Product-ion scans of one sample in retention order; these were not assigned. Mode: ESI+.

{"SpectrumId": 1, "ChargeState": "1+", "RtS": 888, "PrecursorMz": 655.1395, "mz_array": [200.8623, 231.0105, 236.1501, 242.9078, 249.0422, 252.1610, 263.7327, 278.9529, 290.8278, 292.0522, 303.0328, 315.0941, 320.9035, 326.9410, 339.0497, 345.0806, 393.0869, 452.9971], "intensity_array": [5, 39, 5, 11, 53, 3, 3, 7, 100, 6, 47, 6, 8, 14, 3, 24, 13, 5]}

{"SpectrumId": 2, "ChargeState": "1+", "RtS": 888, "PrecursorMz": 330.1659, "mz_array": [69.9069, 71.9856, 87.9631, 90.9396, 125.1126, 149.0351, 167.0807, 169.0527, 185.0454, 196.1258, 212.9579, 215.0729, 217.1493, 223.0061, 225.0302, 231.0734, 253.0550, 295.0550], "intensity_array": [100, 12, 9, 39, 8, 12, 11, 8, 74, 10, 14, 85, 8, 12, 59, 29, 8, 30]}

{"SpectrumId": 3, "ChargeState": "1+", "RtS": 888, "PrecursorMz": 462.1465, "mz_array": [73.0866, 91.0186, 127.9865, 148.9394, 166.8911, 172.9688, 223.0246, 224.9939, 239.0683, 262.1575, 302.1442, 324.8633, 340.9877, 342.9472, 355.1064, 358.9397, 373.4257, 429.0597], "intensity_array": [6, 9, 3, 17, 12, 7, 4, 8, 2, 2, 3, 5, 41, 3, 2, 100, 3, 3]}

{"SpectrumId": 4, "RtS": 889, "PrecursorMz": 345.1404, "mz_array": [69.9462, 112.0592, 171.9140, 183.9243, 189.9842, 194.9636, 196.0579, 199.9755, 213.0475, 223.0377, 231.0388, 240.9784, 267.1614, 268.1208, 268.9774, 285.0347, 302.9575, 311.0173], "intensity_array": [44, 12, 32, 13, 8, 10, 10, 8, 14, 8, 37, 44, 14, 9, 20, 81, 100, 65]}

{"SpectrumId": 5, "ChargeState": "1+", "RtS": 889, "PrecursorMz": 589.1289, "mz_array": [158.9625, 170.9574, 200.9911, 218.8797, 230.8979, 237.0697, 242.9560, 260.8875, 278.8605, 284.9139, 291.0283, 308.9324, 320.8583, 344.9622, 351.2225, 363.0321, 381.0308, 422.9537], "intensity_array": [24, 17, 24, 38, 12, 14, 22, 100, 38, 23, 69, 12, 31, 11, 14, 69, 22, 78]}

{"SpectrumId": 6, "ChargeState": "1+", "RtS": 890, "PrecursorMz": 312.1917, "mz_array": [71.9526, 111.8620, 116.0401, 126.0670, 167.1236, 169.0651, 185.1747, 193.9960, 197.1134, 209.1751, 213.0405, 215.0527, 218.1889, 222.9148, 233.0283, 233.9251, 249.3127, 252.0436], "intensity_array": [9, 2, 12, 2, 2, 17, 2, 2, 6, 2, 100, 59, 2, 1, 3, 1, 1, 1]}

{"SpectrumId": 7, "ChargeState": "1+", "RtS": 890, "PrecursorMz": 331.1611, "mz_array": [69.9072, 158.9411, 181.0738, 186.1187, 194.9179, 195.9934, 200.0607, 216.0165, 217.1029, 227.1218, 250.9802, 254.0896, 254.9818, 279.1145, 285.0103, 296.1141, 297.0460, 302.9341], "intensity_array": [77, 10, 12, 8, 27, 9, 12, 14, 73, 28, 10, 20, 100, 9, 48, 11, 89, 46]}

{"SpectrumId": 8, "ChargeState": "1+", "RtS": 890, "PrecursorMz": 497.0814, "mz_array": [186.9364, 200.8758, 204.8274, 207.0566, 218.9048, 228.9360, 240.8843, 243.0239, 244.9547, 246.9914, 270.9380, 288.9631, 307.1118, 312.9650, 321.1135, 331.0329, 348.8755, 362.9436], "intensity_array": [7, 28, 14, 7, 16, 16, 6, 14, 6, 22, 40, 43, 21, 17, 7, 100, 13, 7]}

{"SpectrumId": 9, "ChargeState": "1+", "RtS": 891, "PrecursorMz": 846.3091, "mz_array": [56.9291, 60.8896, 85.0014, 90.9152, 96.9375, 108.8798, 115.0686, 126.9821, 144.9915, 162.9313, 181.0600, 288.9157], "intensity_array": [7, 7, 51, 27, 21, 8, 7, 43, 94, 100, 7, 4]}

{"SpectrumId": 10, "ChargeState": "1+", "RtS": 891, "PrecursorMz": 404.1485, "mz_array": [83.9377, 102.0834, 129.0350, 129.9688, 147.0472, 194.9261, 211.9635, 223.0213, 240.0837, 241.0583, 250.9754, 257.1472, 258.0976, 268.9734, 283.0117, 300.9312, 328.0889, 360.1125], "intensity_array": [5, 6, 11, 8, 12, 4, 6, 6, 5, 17, 5, 4, 6, 24, 8, 100, 29, 42]}

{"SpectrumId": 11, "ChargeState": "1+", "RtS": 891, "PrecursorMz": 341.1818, "mz_array": [70.0229, 83.0020, 83.9529, 115.9881, 126.9954, 130.8743, 162.9096, 168.0903, 179.9725, 181.0229, 186.8813, 204.7837, 207.9733, 209.0339, 213.0269, 218.9056, 226.0930, 323.0835], "intensity_array": [59, 6, 10, 59, 30, 5, 6, 5, 100, 90, 9, 12, 92, 50, 20, 10, 14, 21]}

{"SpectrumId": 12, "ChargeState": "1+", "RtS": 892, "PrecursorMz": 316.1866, "mz_array": [69.9521, 72.0260, 90.9123, 97.9873, 101.0429, 119.0254, 128.0488, 155.1526, 169.0335, 213.0829, 217.1896, 221.1603, 234.8854, 242.0779, 244.0803, 274.1464, 298.1941, 299.0990], "intensity_array": [100, 11, 8, 7, 5, 7, 5, 7, 9, 8, 95, 9, 5, 6, 4, 5, 7, 8]}

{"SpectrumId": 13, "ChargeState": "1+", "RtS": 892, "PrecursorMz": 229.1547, "mz_array": [70.1017, 86.0756, 86.9002, 116.0303], "intensity_array": [26, 86, 2, 100]}

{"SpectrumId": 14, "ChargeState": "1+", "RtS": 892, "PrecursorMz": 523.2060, "mz_array": [68.9310, 81.0192, 84.9237, 85.9097, 90.9113, 96.8993, 97.9377, 126.9319, 127.9264, 144.1022, 144.9179, 145.8932, 162.8320, 163.9720, 200.1109, 223.9524, 253.7753, 290.0283], "intensity_array": [8, 4, 91, 15, 10, 21, 11, 100, 52, 7, 92, 54, 13, 3, 3, 3, 4, 4]}

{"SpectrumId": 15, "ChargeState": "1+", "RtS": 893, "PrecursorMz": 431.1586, "mz_array": [69.0702, 69.9448, 84.9299, 86.0462, 97.0936, 98.8606, 109.0749, 110.0840, 126.8766, 127.9257, 144.9548, 145.9858, 169.0614, 170.0698, 187.0254, 188.1132, 204.9568, 205.9704], "intensity_array": [9, 9, 37, 11, 10, 27, 32, 12, 100, 70, 49, 24, 11, 14, 50, 68, 61, 85]}

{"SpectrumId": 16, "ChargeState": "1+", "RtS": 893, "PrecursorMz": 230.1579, "mz_array": [68.9843, 69.8871, 85.9803, 87.0123, 94.8629, 99.0011, 108.8787, 114.0053, 116.0778, 116.9932, 121.0229, 124.1013, 135.1582, 138.1289, 155.8068, 158.9751, 166.1620, 212.2014], "intensity_array": [13, 44, 91, 79, 1, 3, 1, 1, 100, 75, 1, 2, 2, 2, 1, 2, 2, 3]}

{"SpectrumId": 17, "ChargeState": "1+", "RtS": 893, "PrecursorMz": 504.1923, "mz_array": [68.9653, 84.0434, 84.9176, 96.9223, 98.9897, 108.9446, 116.0885, 127.1210, 141.0083, 145.0450, 159.0694, 173.9619, 219.0767, 314.0638, 329.9573, 357.1304, 396.0594, 426.7501], "intensity_array": [12, 12, 22, 45, 15, 100, 8, 42, 27, 12, 14, 14, 50, 13, 10, 9, 14, 9]}

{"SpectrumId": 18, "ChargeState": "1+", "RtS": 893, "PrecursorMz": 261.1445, "mz_array": [83.0838, 83.9729, 85.9727, 127.8408, 130.0656, 132.1119, 142.1055, 152.0897, 168.9678, 170.0698, 186.9725, 197.1076, 198.0178, 198.9207, 200.8768, 201.9397, 214.8509, 244.1972], "intensity_array": [5, 59, 100, 5, 14, 20, 7, 5, 13, 6, 12, 5, 19, 5, 9, 14, 5, 10]}

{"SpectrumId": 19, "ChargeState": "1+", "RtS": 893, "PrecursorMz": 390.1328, "mz_array": [90.9503, 126.9926, 140.9997, 145.1002, 202.9760, 211.8913, 229.8884, 240.8937, 250.9687, 266.9645, 269.0579, 285.0127, 286.1091, 287.0179, 297.8062, 328.1129, 346.0724, 354.9986], "intensity_array": [5, 17, 7, 5, 8, 12, 4, 7, 5, 4, 30, 22, 6, 100, 7, 30, 94, 14]}

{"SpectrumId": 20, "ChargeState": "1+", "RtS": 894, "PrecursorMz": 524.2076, "mz_array": [86.9438, 91.0664, 126.9413, 127.9477, 128.9293, 140.8639, 144.9830, 146.0562, 146.8281, 191.1889, 241.1888, 262.8713, 322.1437, 339.2151, 344.0011, 359.2794, 420.2349, 514.4177], "intensity_array": [9, 7, 100, 10, 17, 6, 85, 13, 20, 8, 13, 8, 7, 10, 8, 7, 8, 7]}

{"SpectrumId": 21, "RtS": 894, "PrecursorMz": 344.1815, "mz_array": [69.9126, 71.9294, 83.9808, 85.9723, 115.9779, 117.9811, 127.0909, 181.0422, 199.0151, 201.1372, 203.2157, 209.0099, 215.1220, 236.7317, 245.0604, 263.1001, 307.9488, 327.0343], "intensity_array": [68, 27, 11, 8, 15, 15, 6, 100, 6, 7, 8, 69, 29, 10, 24, 5, 5, 24]}

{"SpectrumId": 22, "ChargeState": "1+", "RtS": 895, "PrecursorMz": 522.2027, "mz_array": [68.9173, 73.0360, 84.9098, 90.9395, 96.9025, 99.0664, 108.9455, 114.9762, 126.9784, 144.9012, 162.8341, 180.9968, 222.8963, 240.9780, 252.9908, 258.9398, 289.0449, 418.9778], "intensity_array": [6, 2, 69, 6, 18, 2, 4, 2, 100, 96, 14, 2, 1, 2, 2, 2, 2, 2]}

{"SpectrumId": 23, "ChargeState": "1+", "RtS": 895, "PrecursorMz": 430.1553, "mz_array": [68.8925, 80.9988, 84.9212, 96.9750, 98.9014, 108.9412, 126.9656, 144.9324, 168.9408, 180.1785, 186.9747, 197.0125, 205.0233, 215.0197, 229.0466, 283.0548, 339.8057, 349.0688], "intensity_array": [8, 8, 34, 13, 8, 26, 86, 42, 18, 2, 84, 2, 100, 5, 3, 3, 2, 4]}

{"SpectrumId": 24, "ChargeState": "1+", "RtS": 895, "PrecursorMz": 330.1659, "mz_array": [69.9414, 71.9033, 88.0363, 90.9711, 125.0527, 148.9473, 166.9008, 184.9679, 195.9236, 213.0636, 215.0584, 217.0147, 223.0110, 224.9814, 226.2446, 231.1030, 252.9554, 295.0379], "intensity_array": [100, 12, 10, 17, 8, 11, 13, 61, 8, 9, 71, 32, 10, 42, 4, 28, 11, 15]}

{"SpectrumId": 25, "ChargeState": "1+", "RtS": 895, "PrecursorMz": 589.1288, "mz_array": [158.9116, 170.9372, 200.9249, 218.8784, 230.8400, 236.9721, 242.9901, 260.9391, 278.9855, 284.9504, 290.9289, 314.8419, 321.0399, 345.0146, 362.9935, 380.1130, 381.0093, 423.0795], "intensity_array": [33, 25, 26, 69, 23, 24, 12, 91, 32, 17, 66, 16, 44, 27, 100, 20, 34, 41]}

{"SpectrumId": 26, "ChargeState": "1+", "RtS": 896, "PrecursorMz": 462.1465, "mz_array": [73.0121, 90.9704, 148.9026, 166.8461, 173.0188, 223.0328, 224.9860, 231.0531, 289.0141, 324.9487, 340.9362, 343.0401, 358.8288, 359.7813, 360.9419, 368.9989, 371.6575, 429.0538], "intensity_array": [10, 11, 20, 11, 5, 5, 15, 2, 2, 12, 44, 6, 100, 5, 4, 1, 2, 4]}

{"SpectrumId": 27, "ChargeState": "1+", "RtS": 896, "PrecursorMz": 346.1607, "mz_array": [69.8938, 73.9547, 115.8981, 140.0323, 147.9392, 158.0705, 170.9529, 181.0652, 185.0812, 198.9726, 213.0446, 217.0859, 231.0097, 245.0795, 286.0895, 302.8981, 303.9022, 311.0388], "intensity_array": [90, 12, 59, 32, 12, 11, 24, 19, 47, 10, 12, 11, 42, 100, 19, 20, 26, 14]}

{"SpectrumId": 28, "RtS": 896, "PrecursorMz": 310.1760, "mz_array": [69.9462, 87.9691, 98.1049, 115.9917, 125.9402, 141.9268, 143.9929, 149.0043, 153.9669, 167.0955, 195.1995, 201.0377, 213.0668, 232.8822, 236.2218, 253.8195, 265.2167, 274.2947], "intensity_array": [38, 2, 17, 14, 12, 2, 2, 4, 6, 4, 7, 1, 100, 1, 2, 2, 4, 1]}

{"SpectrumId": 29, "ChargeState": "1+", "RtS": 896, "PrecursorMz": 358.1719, "mz_array": [125.1025, 129.9770, 147.0343, 171.0752, 183.9610, 195.1501, 196.0764, 227.0798, 236.1542, 236.9929, 244.0523, 254.0601, 264.0682, 281.0810, 282.1292, 305.9776, 307.0632, 324.0448], "intensity_array": [8, 47, 64, 10, 9, 41, 11, 14, 18, 17, 100, 17, 22, 18, 37, 11, 51, 77]}

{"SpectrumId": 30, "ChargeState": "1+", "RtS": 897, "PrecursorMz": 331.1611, "mz_array": [69.9112, 181.0878, 184.0379, 195.0671, 199.9696, 209.0546, 216.0488, 217.1388, 226.1952, 227.0225, 251.0541, 254.1016, 254.9970, 279.0591, 284.9909, 296.1360, 297.0692, 302.9137], "intensity_array": [57, 7, 8, 24, 12, 9, 8, 68, 9, 24, 10, 14, 100, 9, 19, 11, 84, 24]}

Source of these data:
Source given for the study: grassland soil
Mass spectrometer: Orbitrap Fusion
Preparation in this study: Soil extracted with water; analysed by LC-MS on an Orbitrap Fusion.
Study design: Water extract of grassland soil from a prairie biological station was analysed by LC-MS as a tutorial dataset.
Material: soil
Method: Orbitrap Fusion
Extract: water
Setting: prairie grassland
Dataset: Konza Prairie soil LCMS analysis
